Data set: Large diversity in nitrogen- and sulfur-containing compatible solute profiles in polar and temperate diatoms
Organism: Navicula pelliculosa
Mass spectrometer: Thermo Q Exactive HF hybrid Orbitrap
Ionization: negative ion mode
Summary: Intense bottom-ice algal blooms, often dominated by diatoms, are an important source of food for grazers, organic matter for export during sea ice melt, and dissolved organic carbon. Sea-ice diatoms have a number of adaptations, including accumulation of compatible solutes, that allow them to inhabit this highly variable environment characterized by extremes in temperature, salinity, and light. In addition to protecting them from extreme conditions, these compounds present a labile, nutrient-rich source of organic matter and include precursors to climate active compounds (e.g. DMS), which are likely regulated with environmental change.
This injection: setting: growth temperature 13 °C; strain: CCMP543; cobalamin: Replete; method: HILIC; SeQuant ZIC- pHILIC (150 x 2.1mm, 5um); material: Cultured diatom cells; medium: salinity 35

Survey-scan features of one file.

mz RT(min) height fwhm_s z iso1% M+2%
121.051 14.25 6.2e5 16 - - -
157.051 14.25 5.5e5 15 - - -
133.051 14.25 4.1e5 7 - - -
90.009 14.25 3.9e5 6 - - -
189.078 14.25 3.0e5 20 - - -
93.008 14.25 2.4e5 6 - - -
119.024 14.25 2.2e5 11 - - -
177.078 14.25 2.1e5 9 - - -
202.073 14.25 2.1e5 11 - - -
160.051 14.25 1.9e5 24 - - -
173.083 14.25 1.9e5 9 - - -
89.013 14.25 1.8e5 8 - - -
96.056 14.25 1.7e5 25 - - -
115.075 14.25 1.5e5 77 - - -
242.904 14.25 1.4e5 12 - - -
185.083 14.25 1.4e5 6 - - -
166.061 14.25 1.1e5 7 - - -
148.051 14.26 5.1e5 10 - - -
175.062 14.26 4.0e5 8 - - -
60.957 14.26 2.9e5 12 - - -
161.046 14.26 1.9e5 14 - - -
137.035 14.26 1.5e5 19 - - -
157.012 14.26 1.2e5 10 - - -
237.871 14.28 1.8e5 12 - - -
143.107 14.28 1.3e5 43 - - -
71.013 14.29 1.2e5 6 - - -
172.062 14.31 1.5e5 14 - - -
112.984 14.31 9.6e4 8 - - -
60.979 14.34 3.1e5 6 - - -
158.934 14.34 1.5e5 11 - - -
242.904 14.34 1.2e5 20 - - -
175.024 14.36 2.0e5 13 - - -
166.054 14.37 2.0e5 169 - - -
238.870 14.37 1.9e5 32 - - -
101.023 14.39 1.5e5 32 - - -
133.040 14.39 1.4e5 5 - - -
171.012 14.42 1.5e5 42 - - -
234.872 14.44 1.5e5 16 - - -
237.871 14.45 1.5e5 5 - - -
240.871 14.47 2.6e5 32 - - -
114.935 14.47 1.3e5 13 - - -
61.027 14.48 3.2e5 19 - - -
156.942 14.48 1.0e5 11 - - -
60.972 14.50 1.7e5 13 - - -
236.870 14.50 1.1e5 7 - - -
61.115 14.52 5.4e5 23 - - -
112.998 14.52 1.6e5 40 - - -
61.017 14.53 4.1e5 12 - - -
117.018 14.53 1.5e5 36 - - -
64.000 14.55 1.4e5 9 - - -
60.967 14.56 6.7e5 8 - - -
60.869 14.58 5.2e5 25 - - -
157.051 14.60 6.4e5 5 - - -
66.009 14.60 6.3e5 5 - - -
123.055 14.60 6.0e5 5 - - -
107.024 14.60 5.9e5 5 - - -
159.067 14.60 5.8e5 5 - - -
186.078 14.60 5.4e5 4 - - -
171.067 14.60 5.3e5 5 - - -
124.051 14.60 5.2e5 5 - - -
110.035 14.60 5.2e5 5 - - -
111.055 14.60 5.0e5 4 - - -
175.062 14.60 5.0e5 6 - - -
138.066 14.60 4.9e5 5 - - -
133.051 14.60 4.8e5 4 - - -
147.067 14.60 4.6e5 5 - - -
95.024 14.60 4.2e5 7 - - -
99.019 14.60 4.0e5 5 - - -
86.024 14.60 4.0e5 9 - - -
97.039 14.60 3.7e5 3 - - -
172.062 14.60 3.5e5 5 - - -
177.078 14.60 3.4e5 5 - - -
108.019 14.60 3.4e5 6 - - -
149.046 14.60 3.2e5 6 - - -
173.046 14.60 2.8e5 7 - - -
114.019 14.60 2.8e5 3 - - -
161.046 14.60 2.8e5 5 - - -
125.035 14.60 2.7e5 8 - - -
160.051 14.60 2.6e5 12 - - -
173.083 14.60 2.5e5 10 - - -
144.056 14.60 2.4e5 38 - - -
111.019 14.60 2.4e5 4 - - -
190.073 14.60 2.4e5 10 - - -
135.055 14.60 2.4e5 12 - - -
202.073 14.60 2.4e5 6 - - -
216.089 14.60 2.3e5 10 - - -
108.056 14.60 2.1e5 10 - - -
116.024 14.60 2.0e5 10 - - -
137.035 14.60 2.0e5 28 - - -
96.056 14.60 1.9e5 6 - - -
133.040 14.60 1.9e5 18 - - -
165.078 14.60 1.5e5 8 - - -
158.934 14.60 1.5e5 19 - - -
94.029 14.60 1.4e5 9 - - -
72.008 14.60 1.4e5 7 - - -
210.908 14.60 1.2e5 7 - - -
162.067 14.61 4.1e5 8 - - -
213.074 14.63 2.2e5 7 - - -
115.039 14.63 1.5e5 8 - - -
60.957 14.64 2.5e5 7 - - -
101.060 14.66 1.2e5 20 - - -
60.974 14.67 2.2e5 17 - - -
107.043 14.72 3.8e5 14 - - -
238.879 14.74 1.0e5 8 - - -
242.905 14.77 1.7e5 31 - - -
114.935 14.77 1.6e5 11 - - -
61.010 14.77 1.3e5 12 - - -
238.949 14.78 1.7e5 16 - - -
87.044 14.78 9.4e4 7 - - -
61.115 14.82 5.3e5 15 - - -
93.033 14.82 2.3e5 81 - - -
194.930 14.82 1.5e5 21 - - -
227.433 14.83 2.1e5 29 - - -
87.019 14.83 1.4e5 10 - - -
61.005 14.85 2.6e5 16 - - -
110.043 14.85 9.0e4 7 - - -
234.923 14.86 1.4e5 44 - - -
143.107 14.88 1.4e5 39 - - -
228.070 14.88 9.3e4 8 - - -
114.935 14.89 1.3e5 19 - - -
157.012 14.89 1.0e5 15 - - -
227.430 14.91 1.9e5 6 - - -
213.074 14.93 2.4e5 9 - - -
61.010 14.93 1.7e5 24 - - -
134.071 14.93 1.6e5 8 - - -
108.039 14.93 1.6e5 8 - - -
135.055 14.93 1.5e5 15 - - -
120.056 14.96 6.2e5 8 - - -
171.067 14.96 4.9e5 8 - - -
118.941 14.96 4.2e5 27 - - -
133.040 14.96 2.1e5 7 - - -
173.046 14.96 2.0e5 31 - - -
198.078 14.96 1.8e5 8 - - -
119.024 14.96 1.5e5 14 - - -
190.073 14.96 1.4e5 23 - - -
119.061 14.96 1.2e5 7 - - -
131.035 14.97 6.4e5 7 - - -
105.045 14.97 6.3e5 8 - - -
118.040 14.97 5.2e5 7 - - -
157.051 14.97 4.8e5 7 - - -
61.027 14.97 3.0e5 29 - - -
90.009 14.97 2.7e5 16 - - -
161.046 14.97 2.3e5 8 - - -
172.062 14.97 2.1e5 10 - - -
116.024 14.97 2.1e5 9 - - -
227.433 14.97 2.1e5 23 - - -
146.035 14.97 1.8e5 16 - - -
89.013 14.97 1.7e5 25 - - -
183.067 14.97 1.5e5 7 - - -
225.089 14.97 1.3e5 8 - - -
150.030 14.97 1.3e5 7 - - -
185.083 14.97 8.8e4 5 - - -
92.024 14.99 5.7e5 10 - - -
122.035 14.99 5.1e5 10 - - -
95.024 14.99 3.9e5 9 - - -
124.051 14.99 3.4e5 9 - - -
149.046 14.99 2.1e5 14 - - -
202.073 14.99 1.9e5 16 - - -
216.089 14.99 1.9e5 9 - - -
113.035 14.99 1.1e5 7 - - -
230.105 14.99 7.6e4 9 - - -
112.998 15.00 1.5e5 16 - - -
88.003 15.04 1.6e5 15 - - -
99.925 15.04 1.2e5 8 - - -
164.046 15.04 1.0e5 10 - - -
61.017 15.05 5.5e5 12 - - -
158.934 15.05 1.3e5 18 - - -
210.078 15.05 9.6e4 8 - - -
61.017 15.07 5.2e5 18 - - -
117.928 15.07 2.2e5 14 - - -
61.010 15.07 1.8e5 10 - - -
61.115 15.08 4.8e5 8 - - -
96.976 15.08 1.2e5 8 - - -
194.930 15.11 1.3e5 15 - - -
133.040 15.11 1.0e5 8 - - -
114.935 15.13 1.1e5 8 - - -
60.974 15.14 1.6e5 14 - - -
115.039 15.14 1.3e5 5 - - -
61.027 15.18 3.4e5 29 - - -
176.932 15.18 3.1e5 40 - - -
61.005 15.18 2.1e5 7 - - -
105.935 15.18 8.6e4 11 - - -
171.012 15.19 1.5e5 22 - - -
228.070 15.21 1.2e5 14 - - -
214.082 15.22 1.6e5 8 - - -
133.984 15.22 1.4e5 12 - - -
87.019 15.22 9.8e4 13 - - -
84.008 15.25 1.4e5 88 - - -
112.998 15.27 1.2e5 23 - - -
141.001 15.30 1.7e5 49 - - -
206.952 15.30 1.2e5 14 - - -
210.078 15.30 9.1e4 10 - - -
458.249 15.32 1.9e5 14 - - -
68.013 15.33 6.4e5 10 - - -
157.051 15.33 5.1e5 15 - - -
171.067 15.33 4.6e5 10 - - -
116.024 15.33 1.4e5 11 - - -
133.040 15.33 1.2e5 8 - - -
228.089 15.33 1.2e5 5 - - -
123.019 15.33 9.5e4 8 - - -
119.060 15.33 7.8e4 5 - - -
130.040 15.35 6.3e5 5 - - -
138.066 15.35 3.6e5 6 - - -
61.027 15.35 3.2e5 14 - - -
149.046 15.35 3.0e5 7 - - -
137.035 15.35 1.7e5 24 - - -
110.043 15.35 1.5e5 5 - - -
96.056 15.35 1.5e5 12 - - -
164.046 15.35 1.4e5 12 - - -
185.083 15.35 1.4e5 8 - - -
110.024 15.35 1.2e5 8 - - -
65.997 15.40 3.3e5 14 - - -
61.036 15.40 3.3e5 43 - - -
125.035 15.40 1.8e5 27 - - -
93.008 15.40 1.5e5 19 - - -
91.021 15.40 1.4e5 25 - - -
94.029 15.40 1.2e5 8 - - -
92.024 15.41 6.8e5 11 - - -
108.019 15.41 3.2e5 12 - - -
135.944 15.41 3.2e5 61 - - -
97.040 15.41 2.3e5 15 - - -
88.003 15.41 1.1e5 20 - - -
96.969 15.41 8.6e4 7 - - -
112.039 15.43 8.3e4 8 - - -
60.869 15.44 5.2e5 26 - - -
214.080 15.44 2.3e5 14 - - -
60.972 15.44 1.7e5 15 - - -
256.947 15.44 1.2e5 8 - - -
227.432 15.46 2.1e5 16 - - -
234.923 15.47 1.2e5 8 - - -
148.952 15.49 6.8e4 7 - - -
209.009 15.51 5.9e5 12 - - -
115.075 15.51 1.8e5 23 - - -
222.915 15.51 7.9e4 10 - - -
61.115 15.52 5.1e5 9 - - -
137.940 15.52 2.3e5 31 - - -
121.028 15.52 1.8e5 77 - - -
101.023 15.54 1.6e5 49 - - -
246.930 15.54 1.2e5 10 - - -
165.019 15.55 3.9e5 15 - - -
119.024 15.55 1.9e5 10 - - -
114.935 15.55 1.4e5 14 - - -
66.009 15.58 2.3e5 8 - - -
91.021 15.63 1.3e5 7 - - -
115.039 15.63 1.0e5 21 - - -
272.925 15.65 1.1e5 6 - - -
60.957 15.66 3.4e5 8 - - -
227.429 15.68 2.2e5 45 - - -
87.019 15.68 1.5e5 16 - - -
228.070 15.68 9.8e4 9 - - -
110.043 15.71 1.2e5 7 - - -
90.009 15.73 3.4e5 6 - - -
107.024 15.73 3.3e5 15 - - -
147.067 15.73 3.1e5 21 - - -
198.078 15.73 2.5e5 19 - - -
133.040 15.73 2.1e5 11 - - -
135.055 15.73 1.8e5 8 - - -
89.013 15.73 1.8e5 8 - - -
119.060 15.73 1.7e5 9 - - -
166.062 15.73 1.6e5 6 - - -
95.979 15.73 1.5e5 33 - - -
191.093 15.73 1.4e5 9 - - -
123.019 15.73 1.2e5 11 - - -
225.089 15.73 1.0e5 14 - - -
173.083 15.74 1.7e5 37 - - -
134.071 15.74 1.6e5 14 - - -
216.089 15.74 1.6e5 10 - - -
201.078 15.74 1.4e5 7 - - -
183.067 15.74 1.3e5 11 - - -
227.432 15.76 1.4e5 6 - - -
114.935 15.77 1.7e5 13 - - -
246.930 15.77 1.4e5 7 - - -
61.115 15.79 5.4e5 23 - - -
206.952 15.79 1.4e5 21 - - -
60.869 15.80 5.3e5 23 - - -
144.056 15.80 2.6e5 24 - - -
69.008 15.80 1.8e5 6 - - -
112.998 15.80 1.5e5 14 - - -
185.083 15.80 1.1e5 8 - - -
165.078 15.80 1.1e5 13 - - -
60.957 15.82 3.2e5 21 - - -
61.017 15.83 3.6e5 23 - - -
117.018 15.85 1.9e5 17 - - -
136.939 15.87 3.4e5 41 - - -
60.973 15.87 1.9e5 18 - - -
60.974 15.87 1.8e5 12 - - -
152.917 15.87 1.6e5 34 - - -
158.934 15.87 1.3e5 8 - - -
148.952 15.88 8.2e4 7 - - -
113.035 15.90 1.6e5 16 - - -
138.030 15.90 1.3e5 8 - - -
133.059 15.90 1.2e5 7 - - -
122.035 15.91 6.4e5 4 - - -
134.035 15.91 5.7e5 5 - - -
65.997 15.91 5.5e5 6 - - -
123.055 15.91 4.7e5 6 - - -
110.035 15.91 4.6e5 6 - - -
124.051 15.91 4.6e5 5 - - -
82.040 15.91 4.1e5 17 - - -
108.019 15.91 3.9e5 4 - - -
111.055 15.91 3.8e5 7 - - -
175.062 15.91 3.3e5 9 - - -
149.046 15.91 2.5e5 10 - - -
172.062 15.91 2.4e5 22 - - -
111.019 15.91 2.3e5 18 - - -
166.062 15.91 1.9e5 7 - - -
67.029 15.91 1.8e5 11 - - -
94.029 15.91 1.6e5 10 - - -
135.055 15.91 1.4e5 8 - - -
100.039 15.91 1.4e5 31 - - -
61.027 15.93 3.0e5 26 - - -
214.080 15.93 2.3e5 33 - - -
143.107 15.93 1.4e5 22 - - -
246.930 15.93 1.1e5 12 - - -
112.039 15.93 1.1e5 10 - - -
96.969 15.94 1.1e5 16 - - -
89.023 15.96 1.1e5 8 - - -
259.023 15.97 1.1e5 20 - - -
337.907 16.01 1.8e5 105 - - -
115.039 16.01 1.5e5 30 - - -
213.074 16.02 2.1e5 17 - - -
200.094 16.02 1.2e5 9 - - -
89.013 16.05 1.5e5 9 - - -
249.970 16.05 1.5e5 40 - - -
171.067 16.07 6.4e5 5 - - -
157.051 16.07 6.2e5 5 - - -
150.066 16.07 6.1e5 5 - - -
61.017 16.07 6.0e5 10 - - -
107.043 16.07 5.7e5 4 - - -
159.067 16.07 5.3e5 6 - - -
162.067 16.07 4.3e5 6 - - -
189.078 16.07 4.1e5 5 - - -
121.040 16.07 4.1e5 6 - - -
146.072 16.07 3.6e5 6 - - -
172.062 16.07 3.3e5 6 - - -
61.027 16.07 3.0e5 11 - - -
164.046 16.07 2.3e5 7 - - -
97.040 16.07 2.3e5 16 - - -
69.008 16.07 2.1e5 9 - - -
110.043 16.07 1.4e5 7 - - -
87.019 16.08 1.4e5 19 - - -
194.930 16.10 1.6e5 16 - - -
114.935 16.11 1.4e5 90 - - -
188.954 16.11 1.4e5 40 - - -
227.427 16.13 2.0e5 17 - - -
131.082 16.15 6.2e5 21 - - -
227.430 16.15 2.0e5 12 - - -
206.163 16.15 7.4e4 8 - - -
234.923 16.16 1.3e5 9 - - -
61.027 16.18 3.1e5 17 - - -
115.075 16.18 1.6e5 19 - - -
96.056 16.19 8.0e4 5 - - -
60.979 16.21 2.6e5 11 - - -
374.566 16.21 7.7e4 7 - - -
84.008 16.24 1.3e5 8 - - -
89.013 16.29 1.7e5 7 - - -
216.089 16.29 1.6e5 11 - - -
237.124 16.29 8.2e4 7 - - -
118.040 16.30 5.3e5 7 - - -
246.930 16.30 1.3e5 11 - - -
120.056 16.32 6.1e5 7 - - -
121.051 16.32 6.1e5 7 - - -
123.055 16.32 5.7e5 6 - - -
150.066 16.32 5.6e5 5 - - -
95.024 16.32 5.2e5 4 - - -
108.019 16.32 5.1e5 6 - - -
82.040 16.32 4.9e5 5 - - -
159.067 16.32 4.9e5 7 - - -
110.035 16.32 4.4e5 6 - - -
149.046 16.32 4.0e5 6 - - -
133.051 16.32 3.8e5 7 - - -
99.019 16.32 3.4e5 8 - - -
177.078 16.32 3.3e5 10 - - -
97.040 16.32 3.3e5 9 - - -
111.019 16.32 3.2e5 5 - - -
137.035 16.32 2.5e5 14 - - -
152.046 16.32 2.5e5 6 - - -
187.062 16.32 2.4e5 14 - - -
202.073 16.32 2.3e5 14 - - -
173.083 16.32 2.3e5 14 - - -
198.078 16.32 2.1e5 21 - - -
116.024 16.32 2.0e5 11 - - -
201.078 16.32 1.9e5 7 - - -
120.019 16.32 1.8e5 5 - - -
123.019 16.32 1.5e5 23 - - -
72.008 16.32 1.5e5 5 - - -
138.030 16.32 1.3e5 7 - - -
178.061 16.32 1.3e5 6 - - -
184.062 16.32 1.3e5 7 - - -
161.083 16.32 1.1e5 12 - - -
135.055 16.32 1.0e5 11 - - -
123.901 16.32 8.3e4 9 - - -
107.024 16.33 5.6e5 5 - - -
124.051 16.33 4.5e5 5 - - -
138.066 16.33 4.3e5 6 - - -
111.055 16.33 4.0e5 6 - - -
60.957 16.33 3.3e5 43 - - -
147.067 16.33 3.1e5 19 - - -
125.035 16.33 2.7e5 7 - - -
93.008 16.33 2.7e5 13 - - -
